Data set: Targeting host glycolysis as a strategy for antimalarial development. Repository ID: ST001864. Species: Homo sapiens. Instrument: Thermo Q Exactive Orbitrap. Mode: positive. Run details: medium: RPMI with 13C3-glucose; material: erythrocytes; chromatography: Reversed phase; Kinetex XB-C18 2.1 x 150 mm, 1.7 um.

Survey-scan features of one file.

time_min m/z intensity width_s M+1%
0.09 74.061 9.4e6 5 -
0.11 79.022 1.3e8 7 -
0.12 100.076 1.0e7 8 -
0.14 79.022 1.3e8 5 -
0.20 81.018 6.8e6 15 -
0.22 79.022 1.4e8 6 -
0.23 100.076 1.0e7 7 -
0.24 74.061 8.9e6 10 -
0.29 79.020 8.3e5 20 -
0.32 177.164 4.4e6 9 14
0.32 109.102 2.3e6 9 9
0.32 195.175 2.1e6 9 15
0.32 371.102 2.0e6 5 29
0.32 223.064 1.3e6 5 -
0.32 445.120 1.2e6 5 37
0.32 257.248 1.0e6 7 17
0.32 137.133 6.9e5 8 14
0.32 297.083 6.0e5 5 -
0.32 459.172 5.6e5 5 41
0.32 476.199 5.0e5 4 35
0.37 280.163 4.1e5 6 -
0.42 81.018 5.3e6 4 -
0.45 79.019 7.3e5 24 -
0.52 79.022 1.1e8 9 -
0.63 100.076 9.4e6 11 -
0.66 79.022 9.9e7 10 -
0.66 81.018 4.7e6 5 -
0.69 74.061 9.9e6 13 -
0.69 131.118 9.6e6 28 -
0.71 100.076 9.5e6 5 -
0.77 74.061 9.7e6 7 -
0.86 79.022 9.4e7 5 -
0.86 81.018 4.5e6 5 -
0.89 83.038 4.1e5 3 -
0.91 79.022 8.9e7 5 -
0.91 100.076 1.1e7 13 -
0.91 149.024 4.1e6 27 -
0.91 159.017 6.7e5 5 -
0.91 101.031 4.4e5 4 -
0.91 179.991 3.9e5 5 -
0.92 117.991 1.7e6 3 13
0.92 141.007 1.4e6 5 12
0.92 86.994 1.0e6 6 -
0.92 136.001 8.2e5 5 10
0.92 257.248 6.1e5 4 -
0.92 84.961 5.4e5 9 -
0.94 82.538 9.4e6 4 -
0.94 110.009 3.7e6 7 3
0.94 271.188 2.3e6 16 -
0.94 105.004 2.1e6 6 11
0.94 157.084 1.7e6 2 11
0.94 165.007 4.4e5 7 -
0.95 128.020 1.0e7 7 3
0.95 96.923 1.8e6 8 -
0.95 129.020 1.3e6 7 9
0.95 80.949 1.0e6 5 -
0.95 98.919 5.5e5 7 -
0.95 111.010 5.0e5 7 -
0.96 151.036 7.4e6 8 4
0.96 112.896 4.3e6 5 -
0.96 123.041 3.7e6 7 5
0.96 152.036 8.6e5 8 -
0.96 95.045 6.6e5 7 -
0.96 124.042 4.6e5 7 -
0.97 73.533 9.1e5 8 -
0.97 215.223 8.0e5 7 14
0.97 101.031 6.0e5 6 -
0.98 82.538 1.1e7 5 1
0.98 122.925 6.3e6 3 -
0.98 146.165 6.1e6 7 8
0.98 100.025 4.3e6 8 13
0.98 71.030 2.3e6 8 -
0.98 82.015 1.8e6 7 13
0.98 83.537 1.7e6 8 -
0.98 133.097 1.7e6 16 6
0.98 83.038 1.5e6 7 -
0.98 301.141 1.2e6 14 16
0.98 118.035 9.0e5 7 15
0.98 83.040 7.7e5 8 -
0.98 70.014 6.8e5 9 -
0.98 72.029 4.3e5 7 -
0.99 203.223 8.3e6 6 11
0.99 94.046 4.3e6 7 -
0.99 129.139 2.4e6 7 8
0.99 79.019 1.6e6 9 -
0.99 147.113 1.6e6 14 -
0.99 112.113 1.2e6 7 8
0.99 130.087 8.5e5 14 -
0.99 141.051 6.3e5 7 -
0.99 94.546 5.4e5 7 -
0.99 125.038 5.1e5 7 -
1.00 90.527 1.6e6 9 -
1.00 288.918 8.2e5 7 13
1.00 304.892 8.0e5 7 13
1.00 320.866 6.2e5 7 16
1.00 88.024 5.6e5 9 -
1.00 204.957 4.6e5 7 -
1.00 99.532 4.6e5 7 -
1.01 272.945 5.9e5 6 -
1.05 232.897 1.1e6 8 -
1.05 177.061 9.0e5 8 -
1.05 400.820 5.3e5 8 -
1.05 452.833 5.0e5 7 -
1.05 384.846 4.8e5 7 -
1.06 122.925 2.4e7 5 1
1.06 101.004 3.7e6 14 2
1.06 226.952 3.7e6 7 3
1.06 264.845 3.0e6 8 -
1.06 189.160 2.2e6 5 10
1.06 248.871 1.8e6 9 -
1.06 378.901 1.5e6 6 -
1.06 266.842 1.5e6 8 -
1.06 446.888 1.1e6 6 -
1.06 530.850 1.0e6 6 -
1.06 193.035 9.2e5 7 -
1.06 250.868 8.2e5 9 -
1.06 122.058 7.1e5 14 -
1.06 357.250 6.9e5 10 18
1.06 468.807 6.7e5 7 -
1.06 698.772 6.5e5 5 16
1.06 598.837 6.0e5 6 -
1.06 714.746 5.8e5 5 -
1.06 682.798 5.7e5 6 -
1.06 766.759 5.3e5 5 -
1.06 155.079 5.1e5 10 -
1.06 484.781 5.0e5 7 -
1.06 514.876 4.9e5 5 -
1.06 536.795 4.4e5 6 -
1.06 234.894 4.1e5 9 -
1.07 258.900 1.2e7 7 4
1.07 274.873 1.2e7 6 3
1.07 242.926 9.7e6 7 3
1.07 90.977 4.6e6 9 -
1.07 190.912 4.4e6 7 -
1.07 112.896 3.9e6 6 -
1.07 290.847 3.0e6 6 -
1.07 106.951 3.0e6 8 -
1.07 410.848 2.9e6 6 6
1.07 206.886 2.7e6 7 -
1.07 394.875 2.7e6 6 6
1.07 478.836 2.5e6 6 8
1.07 174.938 2.1e6 8 -
1.07 462.862 2.1e6 6 8
1.07 326.887 1.9e6 6 -
1.07 342.861 1.8e6 7 -
1.07 158.964 1.6e6 8 -
1.07 546.824 1.3e6 6 7
1.07 114.893 1.2e6 12 -
1.07 562.798 1.1e6 6 -
1.07 310.913 9.5e5 6 -
1.07 292.845 9.0e5 6 -
1.07 630.785 9.0e5 5 -
1.07 614.811 8.8e5 5 -
1.07 208.884 6.3e5 6 -
1.07 116.978 5.5e5 12 -
1.07 782.734 4.8e5 5 -
1.07 209.009 4.6e5 7 -
1.07 344.859 4.1e5 6 -
1.08 494.810 2.0e6 6 8
1.08 426.822 1.7e6 6 7
1.08 510.784 9.1e5 6 -
1.08 358.835 9.0e5 6 -
1.08 173.058 8.0e5 13 -
1.08 200.068 7.8e5 6 -
1.08 192.910 6.8e5 7 -
1.08 646.759 6.4e5 6 -
1.08 578.771 6.2e5 6 -
1.08 442.796 5.0e5 6 -
1.08 235.057 4.2e5 7 -
1.09 236.080 1.1e6 6 -
1.09 233.079 4.5e5 15 -
1.09 184.095 4.2e5 6 -
1.09 86.909 3.9e5 10 -
1.09 242.079 3.8e5 4 -
1.10 261.077 1.5e6 6 -
1.10 317.115 1.4e6 13 19
1.10 722.943 4.3e5 3 -
1.10 822.878 4.1e5 3 -
1.11 450.993 5.3e6 4 12
1.11 398.979 3.9e6 4 10
1.11 435.019 3.9e6 4 11
1.11 466.967 2.5e6 4 12
1.11 518.981 2.4e6 4 14
1.11 287.162 1.9e6 12 15
1.11 534.954 1.9e6 4 14
1.11 503.007 1.7e6 4 13
1.11 602.942 1.5e6 3 16
1.11 586.968 1.4e6 3 16
1.11 419.045 1.3e6 4 -
1.11 670.929 1.2e6 3 -
1.11 654.955 1.1e6 3 -
1.11 686.903 9.4e5 3 -
1.11 84.912 9.2e5 10 -
1.11 570.994 8.1e5 3 -
1.11 618.916 7.3e5 3 -
1.11 550.928 6.5e5 3 -
1.11 738.917 6.0e5 3 -
1.11 638.981 5.6e5 4 -
1.11 245.079 5.5e5 12 -
1.11 754.890 5.3e5 3 -
